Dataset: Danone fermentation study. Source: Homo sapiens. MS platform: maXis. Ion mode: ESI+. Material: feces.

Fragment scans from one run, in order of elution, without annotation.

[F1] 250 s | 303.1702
mz,intensity
123.0419,5
124.0719,3
148.0747,5
166.0870,5
174.0875,2
179.1294,3
180.1013,3
199.0848,4
200.0956,3
213.1025,3
215.1169,7
215.1574,2
216.1208,3
227.1153,3
228.1294,3
229.1304,3
230.1393,7
231.1441,3
243.1492,54
244.1554,9
285.1563,3
303.1707,100

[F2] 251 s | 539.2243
mz,intensity
162.1110,7
163.1526,4
180.1008,4
252.1345,4
270.9310,4
272.1023,5
313.1916,4
337.1049,4
349.2029,4
365.1109,4
374.1747,4
413.2091,4
449.9053,4
479.2090,5
497.8109,4
498.5028,5
536.3180,10
536.4148,5
536.7131,6
537.2549,8
537.3040,10
539.2283,100

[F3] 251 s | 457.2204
mz,intensity
95.0453,12
128.0680,10
133.1024,9
137.0961,15
145.0622,9
153.0524,14
165.1255,9
167.1062,11
181.1066,8
205.1208,10
216.0919,9
221.1367,8
221.1546,8
223.1202,9
256.1476,9
265.1206,14
301.1189,13
317.1653,9
440.2788,10
454.2585,15
455.2213,57
457.2218,100

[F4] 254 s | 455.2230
mz,intensity
85.0207,6
127.1126,6
149.0734,6
155.0846,7
173.1014,9
224.0699,7
239.1693,6
244.0884,7
245.1692,8
267.1420,7
308.1436,6
308.2039,6
382.2132,6
391.2204,6
419.1802,7
421.2925,6
427.2827,7
437.2632,9
437.3051,8
453.2520,11
453.2777,14
455.2256,100

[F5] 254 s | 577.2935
mz,intensity
180.1007,15
211.1432,10
245.1418,10
261.1075,41
262.1148,24
289.1063,10
337.1060,100
338.1015,21
361.2021,10
365.1353,86
366.1385,21
370.1676,12
413.1167,12
437.1661,13
441.1049,10
492.2026,18
492.2214,19
557.2362,15
574.3224,35
575.2421,29
575.3227,40
577.2950,17

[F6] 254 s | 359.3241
mz,intensity
99.0773,6
105.0310,9
105.0745,8
122.8811,5
143.0614,6
163.0504,8
163.0737,100
164.0796,9
167.0689,6
212.1476,6
231.0363,5
242.1451,6
293.1654,9
301.0872,5
303.1047,7
323.2294,9
324.2903,6
341.1410,9
341.3158,6
353.2022,7
357.2653,7
359.3276,8

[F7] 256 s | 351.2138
mz,intensity
151.0369,10
163.0838,7
171.0931,5
179.0059,8
179.0336,53
191.0287,6
205.0795,5
207.1244,7
213.0935,6
235.0943,16
240.1345,6
277.1384,7
277.2077,7
287.1308,8
305.1170,6
311.1954,5
313.2411,5
317.2120,5
325.0904,6
349.1979,10
349.2347,6
351.2156,100

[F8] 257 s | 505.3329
mz,intensity
123.0822,3
168.1010,3
187.1003,3
200.0769,3
237.1552,5
245.1242,4
262.1487,3
311.1536,5
315.1582,4
330.1818,3
389.2627,3
390.2922,4
390.3154,3
407.2846,3
434.2298,3
443.1438,3
459.5341,3
484.3463,3
487.2817,3
503.2641,8
503.3109,9
505.3350,100

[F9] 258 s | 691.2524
mz,intensity
86.0978,4
145.0673,4
184.0755,4
271.1112,4
274.1483,5
283.1564,4
289.1519,4
337.0058,4
337.1048,100
338.1046,27
365.1374,12
387.1807,6
400.1640,4
402.1825,4
436.2684,4
464.7533,6
488.7328,5
618.7482,5
689.1363,4
689.3058,8
689.3510,5
689.3817,5

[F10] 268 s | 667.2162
mz,intensity
115.0363,3
172.1103,4
213.1098,4
294.1945,4
335.2014,4
337.1055,30
337.1695,4
337.9223,3
338.1105,7
351.1712,5
351.2101,6
353.0980,100
353.2213,8
353.2506,4
354.1025,12
354.2260,5
426.2127,4
651.3301,4
664.3463,4
664.3857,5
665.3362,3
665.3862,6

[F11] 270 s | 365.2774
mz,intensity
87.0416,5
123.0408,7
126.0501,9
161.0989,7
175.1563,6
221.1349,5
240.2339,21
243.1008,7
262.2183,8
263.2179,8
279.0820,9
297.1021,6
307.2802,19
347.3069,23
348.3098,9
349.2025,6
358.9919,5
362.7607,6
363.1845,6
363.2193,8
363.2969,8
365.2781,100

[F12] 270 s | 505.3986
mz,intensity
129.1014,13
132.0997,9
139.1135,12
161.1321,15
163.1499,9
175.1431,8
177.1348,8
186.1437,8
198.1349,10
203.1383,8
271.0948,8
372.2664,8
382.1979,12
391.1697,8
467.3023,8
487.3059,10
487.4018,13
502.2930,10
502.3633,14
503.2979,13
503.3453,18
505.4024,100

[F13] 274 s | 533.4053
mz,intensity
158.0893,4
171.8549,2
175.1163,6
184.0685,6
195.1006,2
211.0059,2
246.9971,2
249.0809,2
279.1609,2
315.0509,3
377.2162,2
381.2089,2
388.2511,2
498.3698,3
499.3770,2
515.4015,2
518.3433,3
530.3386,2
531.2551,3
531.3106,9
531.3573,6
533.4050,100

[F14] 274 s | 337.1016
mz,intensity
95.0824,1
121.0279,1
125.0932,1
139.1079,1
163.1079,1
168.1454,1
177.1374,1
209.0853,1
233.1227,1
261.1828,1
290.2208,1
301.1825,1
303.0710,1
303.1535,1
312.8931,1
315.1761,1
317.2069,1
335.1042,1
335.1813,5
335.2199,10
335.2762,2
337.1049,100

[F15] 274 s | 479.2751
mz,intensity
95.0860,19
123.0541,100
124.0584,15
143.0826,16
147.0629,18
163.0749,16
219.1377,19
255.1019,18
258.2195,15
274.2213,15
285.1311,15
302.2188,20
313.1913,20
329.2266,18
330.2049,18
347.2369,68
425.2899,15
462.2435,17
476.2859,16
477.2338,28
477.3098,32
479.2752,37

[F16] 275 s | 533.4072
mz,intensity
86.0979,5
125.0821,6
171.0776,6
173.1311,5
175.1208,6
185.1327,5
189.1716,6
191.0180,5
204.1840,5
219.0365,7
241.1978,5
254.1165,5
261.1107,5
277.1763,6
325.1593,5
327.0262,5
337.1006,6
347.2043,5
383.3522,5
531.3102,9
531.3646,10
533.4047,100

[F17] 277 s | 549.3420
mz,intensity
134.0950,17
180.1020,100
181.1026,18
227.1292,6
233.0766,12
257.1632,49
258.1626,13
305.1895,19
306.1906,8
337.1062,48
338.1128,11
355.2138,7
359.2088,6
365.1388,5
373.2273,5
494.2364,5
526.9941,7
527.4957,6
529.3019,10
546.3297,5
547.3583,21
549.3454,25

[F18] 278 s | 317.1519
mz,intensity
105.0321,4
120.0832,3
149.0594,100
150.0611,12
180.1008,24
224.0558,3
240.0584,4
303.1641,4

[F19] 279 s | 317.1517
mz,intensity
105.0303,20
149.0590,100
150.0613,25
163.1106,4
180.1034,14
181.1022,5
224.0569,3
240.0519,7
283.1055,4
283.2116,6

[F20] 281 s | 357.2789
mz,intensity
81.0712,93
96.0923,53
119.0868,61
135.1217,100
149.1418,45
161.1319,95
163.0755,84
168.1014,40
183.1112,43
189.1528,47
195.1000,41
195.1357,80
205.0591,44
222.1552,41
242.0714,64
256.2260,55
261.1729,43
275.2022,83
295.1466,51
321.2601,52
355.2512,73
355.2755,84

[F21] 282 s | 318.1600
mz,intensity
101.0567,7
106.0347,10
119.0979,5
121.0884,6
126.0871,8
149.0560,12
150.0615,11
180.1011,100
181.1012,9
197.0167,5
198.0776,7
206.0485,18
222.0447,10
224.0606,27
242.0663,12
255.0887,5
258.0656,6
263.2309,7
278.2495,7
280.2646,19
281.2453,6
305.1813,8

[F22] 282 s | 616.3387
mz,intensity
148.0720,18
180.1010,44
181.1028,5
202.0837,72
203.0878,6
206.0458,3
224.0575,6
305.1848,7
306.1845,4
313.1404,3
315.1682,100
316.1718,9
327.1686,30
328.1711,4
349.1446,10
350.1408,3
367.1582,8
597.3674,3

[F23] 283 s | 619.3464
mz,intensity
148.0745,12
180.1003,18
202.0834,40
203.0867,5
305.1887,6
315.1677,90
316.1714,18
317.1735,3
327.1055,3
327.1684,20
328.1692,3
349.1447,3
367.1505,3
617.3334,5
619.3480,100

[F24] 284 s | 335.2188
mz,intensity
81.0687,3
98.1015,2
99.9845,3
127.1118,2
134.0861,3
149.0581,10
150.0607,11
175.1158,2
177.0944,2
180.1036,5
197.1285,3
206.0402,3
222.9879,4
280.1545,2
285.0506,2
299.6862,3
312.0972,2
317.2086,3
319.1630,2
333.1721,5
333.2125,3
335.2196,100

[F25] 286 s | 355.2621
mz,intensity
107.0850,70
109.0985,87
119.0874,45
121.0987,48
147.1164,63
159.1178,46
161.1304,68
189.1643,64
196.1377,35
199.1460,70
201.1614,37
203.1803,70
213.1641,60
215.1751,36
221.1536,72
309.2296,47
309.2607,68
310.2631,53
327.2693,100
337.2491,88
338.2462,51
353.2284,67

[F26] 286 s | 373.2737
mz,intensity
81.0686,14
119.0874,25
135.1148,20
147.1142,38
149.0594,29
161.1332,26
175.1473,19
193.1227,17
201.1592,15
211.1529,14
213.1612,23
245.1522,16
261.1828,21
309.2536,15
327.2603,30
337.2570,54
338.2479,22
355.2611,100
356.2814,27
357.2880,24
358.2770,16
373.2782,70

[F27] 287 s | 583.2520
mz,intensity
124.0861,3
180.1029,3
209.1062,4
230.1353,3
238.1035,4
251.1177,13
267.1588,3
337.1032,4
343.1227,12
344.1378,4
345.1340,3
388.3513,5
495.2027,6
510.2210,4
523.3231,3
564.3404,3
565.2465,4
569.2880,3
580.3086,4
580.3412,4
581.3207,14
583.2549,100

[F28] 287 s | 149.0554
mz,intensity
104.0532,2
105.0314,32
106.0333,2
107.0837,1
128.9628,2
149.0580,100

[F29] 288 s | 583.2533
mz,intensity
197.0709,41
249.1523,22
277.1773,20
287.1896,20
293.2026,27
323.1097,20
337.1044,52
368.1776,20
374.1642,20
387.2326,26
395.2070,36
416.1901,22
423.1890,20
451.2105,28
482.1943,22
506.2198,21
511.2446,34
547.3404,22
580.3383,21
581.2244,20
581.3279,100
581.3931,34

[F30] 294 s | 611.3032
mz,intensity
94.0603,2
131.0687,2
139.1144,2
145.0996,2
180.1049,2
185.1280,2
197.0785,3
211.0881,3
213.1119,3
267.1609,2
313.1527,2
337.0949,2
363.1154,2
388.2534,2
416.2925,2
423.1968,15
424.2001,4
437.2144,8
438.2138,3
609.3083,3
609.3943,3
611.3057,100

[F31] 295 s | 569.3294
mz,intensity
123.0817,10
125.0974,11
149.0950,11
155.9570,9
162.1251,9
167.1057,11
207.1461,10
293.1611,9
337.1059,10
341.2639,9
361.2390,10
371.2281,10
375.1776,10
395.2270,12
447.2357,16
489.3112,9
548.2562,10
551.3850,10
566.3914,12
567.3132,16
567.3578,22
569.3317,100

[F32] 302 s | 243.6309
mz,intensity
95.0841,19
97.0661,18
108.9577,15
130.9812,27
138.9990,16
147.1118,19
155.1071,17
173.0878,31
187.1419,18
199.0725,25
201.1412,20
208.0990,23
209.1373,14
212.1509,17
215.0545,29
223.1040,18
227.1581,27
229.0292,18
232.1201,100
233.1217,20

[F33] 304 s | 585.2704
mz,intensity
133.0818,11
150.0885,11
166.1218,13
180.1047,19
195.0999,11
214.1049,14
239.1211,15
253.1335,100
254.1362,32
274.1427,20
342.6901,15
345.1467,37
351.2182,11
365.1290,14
373.2739,13
403.7420,11
419.3110,15
527.1935,12
547.2410,12
582.2892,35
583.2762,15
585.2746,74

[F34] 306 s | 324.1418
mz,intensity
84.0409,11
98.0597,11
99.1288,10
123.1150,41
124.1160,11
149.1368,12
152.1158,12
154.0201,14
155.0302,57
155.1127,11
185.0413,12
237.1310,10
239.1539,12
255.1588,15
265.1365,11
277.0827,10
277.1378,100
303.1662,11
309.1998,10
322.2042,16
322.2342,14
324.1443,85

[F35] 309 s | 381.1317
mz,intensity
95.0812,6
101.0560,7
123.0550,7
135.1143,7
155.0934,9
162.1132,8
163.1468,8
241.0738,6
251.0661,6
251.1772,9
257.1810,7
271.1316,7
277.1438,6
285.1196,6
304.2693,7
361.2306,6
361.3471,8
362.2846,8
364.1918,13
378.2002,6
379.2151,13
381.1320,100

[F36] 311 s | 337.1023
mz,intensity
101.0223,1
115.1136,1
131.0896,1
143.0704,1
145.0677,1
163.1092,1
174.0526,1
175.1479,1
179.1068,1
223.1067,1
243.1393,1
250.0267,1
251.1172,1
254.2450,1
294.9295,1
296.1586,1
306.9393,1
319.2262,1
321.3004,1
335.1611,1
335.2222,15
337.1036,100

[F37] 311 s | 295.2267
mz,intensity
79.0521,15
81.0710,30
93.0677,18
105.0721,13
111.0748,16
111.9813,14
121.0316,13
121.0972,13
135.1150,21
137.0946,23
151.1123,13
161.1268,14
171.1031,13
177.1628,14
179.1423,24
189.1129,22
195.1394,13
252.1945,13
261.2169,14
277.2163,100
278.2162,25
279.2329,50

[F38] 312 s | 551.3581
mz,intensity
136.1120,64
180.1006,78
253.1463,13
259.1819,100
260.1821,41
278.2219,13
300.1756,12
305.1843,41
337.1064,25
338.1046,24
369.6915,12
405.6863,14
454.3369,13
514.3582,14
517.2990,16
526.9991,26
548.3171,27
548.3722,22
548.4408,22
549.3151,51
549.3474,64
551.3546,39

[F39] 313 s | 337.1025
mz,intensity
105.0703,1
183.8201,1
301.2041,1
315.1205,1
335.0988,1
335.2188,11
337.1041,100

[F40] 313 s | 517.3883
mz,intensity
121.0990,7
131.0949,4
159.0924,4
159.1139,6
264.2658,9
269.2143,4
289.1703,6
291.1949,4
295.2008,5
317.1860,4
389.2824,4
439.2776,5
461.3217,7
475.0646,5
479.3360,6
487.3712,8
501.3722,5
514.2236,5
514.3681,10
515.3045,12
515.3571,18
517.3883,100

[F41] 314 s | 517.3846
mz,intensity
97.0966,12
121.1014,9
135.1147,18
143.1042,10
163.1596,11
180.1008,13
183.0952,10
252.8514,11
264.2694,20
275.1324,11
366.1540,10
385.3437,13
415.2865,9
431.2502,10
473.2025,9
497.3282,12
501.3004,17
514.3468,20
515.2892,26
515.3354,20
515.3697,15
517.3884,100

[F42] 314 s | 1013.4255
mz,intensity
157.0999,15
191.0840,11
197.1304,11
233.1360,13
293.1809,11
349.0229,12
406.1706,10
413.2315,10
517.3094,10
519.2269,11
520.3450,11
536.7773,10
593.2820,20
653.2841,11
773.3114,11
833.3469,19
835.0782,13
893.0667,11
893.3541,17
953.3923,23
954.3958,10
1013.4258,100

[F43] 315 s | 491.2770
mz,intensity
135.1174,5
145.1001,7
161.1301,9
167.1053,8
187.1454,6
191.1058,5
195.1362,6
247.1702,5
303.1851,5
321.2603,6
357.2770,100
358.2474,5
358.2828,23
379.0383,6
439.3160,5
456.3509,9
470.2993,6
474.2745,5
488.3228,8
489.2465,6
489.2805,11
489.3231,12

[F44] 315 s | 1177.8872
mz,intensity
339.2679,6
357.2786,100
358.2820,26
359.2850,3
375.2891,12
376.2926,3
785.5928,42
786.5959,22
787.6002,6

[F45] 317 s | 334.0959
mz,intensity
105.0321,10
149.0588,100
150.0622,13
334.0959,15

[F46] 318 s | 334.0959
mz,intensity
105.0322,9
149.0588,100
150.0614,14
334.0963,20

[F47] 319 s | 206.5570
mz,intensity
105.0326,100
106.0353,22
119.0852,8
123.0540,9
132.9710,6
148.0900,5
150.9810,5
151.9846,7
160.9873,7
162.0891,9
165.1120,21
166.0973,16
167.1015,6
179.0023,13
195.0512,32
196.0501,6
197.0096,18
198.0140,8
204.0558,26

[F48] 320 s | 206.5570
mz,intensity
84.9534,7
105.0318,100
106.0353,17
108.0797,5
111.0797,7
124.0877,15
124.9145,7
144.9812,6
148.0860,5
150.1005,6
154.9796,6
160.9865,18
165.1093,13
167.1006,10
178.9987,17
180.9799,7
195.0135,7
195.0486,21
197.0102,33
204.0569,19

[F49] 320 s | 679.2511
mz,intensity
337.1052,55
338.1085,5
339.1102,3
365.1350,100
365.2267,5
366.1376,31
367.1393,8

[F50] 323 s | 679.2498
mz,intensity
263.2399,3
337.1033,60
338.1091,8
365.1349,100
366.1391,26
367.1468,5
677.4496,5

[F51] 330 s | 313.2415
mz,intensity
95.0877,3
97.0984,5
105.0312,10
109.0644,3
149.0591,100
275.1960,5
279.2034,4
293.2125,28
294.2109,6
295.2214,4
311.2011,4
311.2258,4

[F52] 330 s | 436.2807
mz,intensity
105.0577,5
109.0993,8
145.1021,6
151.1413,5
155.0085,13
163.1443,5
180.9867,9
193.1599,5
213.1656,8
244.1439,5
264.2707,39
265.2649,7
273.2189,10
279.1996,5
282.2791,23
299.2552,5
362.2448,11
383.3238,11
399.3197,8
401.3433,23
418.2735,5
436.2834,100

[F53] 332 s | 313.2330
mz,intensity
105.0329,7
149.0588,100
279.2348,7
293.2119,19
294.2136,4
295.2240,4
313.2345,73

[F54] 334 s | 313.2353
mz,intensity
93.0698,3
105.0310,5
149.0585,100
279.2397,4
293.2041,7
294.2108,4
295.2270,4
311.2109,4
313.2342,79

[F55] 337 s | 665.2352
mz,intensity
337.1028,74
338.1069,20
339.1088,4
351.1188,100
352.1236,17
353.1251,4

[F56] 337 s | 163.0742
mz,intensity
105.0321,28
119.0457,17
163.0744,100

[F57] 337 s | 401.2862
mz,intensity
113.0595,2
135.0822,3
137.1304,2
140.1098,2
146.1062,2
149.0573,3
151.0654,2
157.1053,3
159.1734,2
190.1200,2
197.0060,2
201.1292,2
213.9780,2
218.1913,2
235.1230,2
254.2071,2
284.2411,2
326.2889,2
363.2814,2
365.3289,2
385.3450,3
401.2862,100

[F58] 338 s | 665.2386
mz,intensity
133.0870,7
139.1122,3
146.0933,3
147.1216,4
163.0790,4
196.0777,3
210.1096,3
337.1031,90
337.2427,3
338.1050,21
351.1201,100
352.1273,13
353.1377,5
466.3654,3
539.7668,4
663.3245,3
663.4040,4
663.4485,9

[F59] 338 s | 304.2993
mz,intensity
81.0701,3
91.0315,2
91.0515,13
113.0599,2
141.9912,3
153.0940,2
156.9735,4
159.1255,3
160.9888,4
201.0878,3
212.2372,28
213.1029,4
213.2417,5
220.0729,3
226.8999,2
249.2614,4
258.1779,2
283.0202,3
288.3079,3
289.1834,3
302.7729,3
304.3011,100

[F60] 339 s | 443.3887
mz,intensity
85.1021,16
133.0849,18
135.1176,17
177.1148,13
195.0622,13
207.1769,16
215.0821,13
221.1899,28
238.1674,21
283.1776,20
301.9319,16
323.2035,14
330.1936,13
353.0069,16
378.3362,14
423.3428,25
424.3311,25
425.3807,17
427.3546,14
441.2098,16
441.3024,18
443.3831,100

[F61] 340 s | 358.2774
mz,intensity
81.0697,10
95.0839,20
105.0290,11
113.0396,9
123.1176,8
125.0927,8
135.1149,15
137.0949,16
138.0966,8
141.1273,10
147.1148,8
163.0742,48
222.2246,8
281.2443,10
310.3158,9
311.0805,8
340.2582,9
341.2531,100
342.2520,30
352.2195,9
356.2478,9
358.2739,34

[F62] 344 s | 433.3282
mz,intensity
79.0516,7
123.1147,8
133.0990,6
145.0995,9
154.9373,7
162.1105,6
187.1533,7
199.1438,7
209.1495,7
229.1944,8
253.2018,7
255.2105,6
289.2149,10
321.1211,6
397.3094,41
401.0192,6
413.3092,7
414.2864,7
415.3195,100
416.3262,19
424.7545,10
431.3185,9

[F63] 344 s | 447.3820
mz,intensity
109.0987,6
135.0816,8
155.0527,6
159.0159,6
159.0801,6
189.1259,30
191.1539,8
203.1407,7
247.2103,7
273.2253,6
289.1475,6
301.2208,6
365.1491,6
389.1919,8
397.2930,6
397.7321,7
401.2697,7
421.1310,7
429.3090,6
430.2858,6
445.2532,6
445.3159,100
